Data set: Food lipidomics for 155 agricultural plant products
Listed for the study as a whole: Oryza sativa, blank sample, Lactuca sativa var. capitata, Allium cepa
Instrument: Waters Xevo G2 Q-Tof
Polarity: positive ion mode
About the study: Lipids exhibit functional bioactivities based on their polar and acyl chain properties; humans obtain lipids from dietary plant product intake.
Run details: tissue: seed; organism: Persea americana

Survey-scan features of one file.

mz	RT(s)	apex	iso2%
770.6565	336	3.3e2	-
873.6386	336	7.5e2	-
707.6312	336	3.3e2	-
652.5555	337	5.0e2	-
301.2134	337	3.9e2	-
638.5849	337	5.8e2	-
594.6042	337	1.7e3	-
760.5805	337	1.4e3	-
786.6048	337	1.3e3	-
1094.8129	337	9.7e2	-
816.6550	337	8.6e2	-
666.6054	337	5.7e2	-
337.2782	337	4.9e2	-
149.0228	337	8.9e2	-
783.5792	337	8.4e2	-
828.6575	337	5.3e2	-
814.6388	337	4.3e2	-
670.6300	337	3.9e2	-
129.1013	337	3.8e2	-
170.1266	338	8.9e2	-
716.5152	338	4.8e2	-
720.6079	338	3.8e2	-
1120.8211	338	1.0e3	-
651.6540	338	9.2e2	-
690.5103	338	7.7e2	-
295.2632	338	6.4e2	-
626.5713	338	5.9e2	-
652.5450	338	4.7e2	-
816.6818	338	4.5e2	-
167.0368	338	4.5e2	-
669.5613	338	4.1e2	-
910.7282	338	3.5e2	-
338.3379	338	3.5e2	-
648.6400	338	3.4e2	-
1070.8173	338	1.1e3	-
859.6363	339	1.6e3	-
1121.8152	339	1.1e3	-
843.7070	339	8.4e2	-
652.6506	339	6.5e2	-
872.6517	339	1.3e3	-
397.3864	339	4.0e2	-
925.7280	339	3.2e2	-
640.6130	340	1.5e3	-
868.7016	340	7.4e2	-
705.5827	340	4.0e2	-
129.1021	340	4.1e2	-
823.6985	340	3.8e2	-
841.6874	340	1.5e3	-
683.6393	340	1.1e3	-
915.5793	340	5.0e2	-
1058.7891	340	4.3e2	-
785.5867	341	9.3e2	-
427.3817	341	4.5e2	-
844.6876	341	3.6e2	-
149.9309	341	1.2e3	-
859.6515	341	1.1e3	-
862.6787	341	8.2e2	-
690.5194	341	5.0e2	-
391.2862	341	1.7e3	-
760.5869	341	1.6e3	-
842.6769	341	1.4e3	-
1072.8103	341	9.0e2	-
872.6704	341	5.0e2	-
188.9576	341	8.9e2	-
1071.8145	341	8.0e2	-
111.0918	341	5.4e2	-
338.3470	341	4.7e2	-
704.6215	341	4.6e2	-
716.5239	342	5.1e2	-
1002.7514	342	3.6e2	-
682.6328	342	1.5e3	-
822.6797	342	9.4e2	-
869.7007	342	5.7e2	-
638.5709	342	3.5e2	-
190.9567	342	1.3e3	-
915.5673	342	6.8e2	-
857.7032	342	5.4e2	-
391.2885	343	1.7e3	-
841.6996	343	1.2e3	-
996.7821	343	1.0e3	-
338.3429	343	3.9e2	-
381.4094	343	3.7e2	-
1096.8111	343	7.2e2	-
1000.7332	343	4.0e2	-
896.7157	343	4.0e2	-
817.6752	343	8.1e2	-
169.1364	344	5.9e2	-
878.6941	344	4.1e2	-
155.1158	344	3.7e2	-
397.3867	344	3.6e2	-
782.5689	344	9.5e2	-
188.9616	344	9.6e2	-
785.5798	344	5.8e2	-
678.5687	344	5.7e2	-
183.1500	344	4.0e2	-
760.5967	345	1.1e3	-
171.1497	345	7.0e2	-
690.5085	345	6.4e2	-
995.7883	345	5.3e2	-
787.5954	345	5.3e2	-
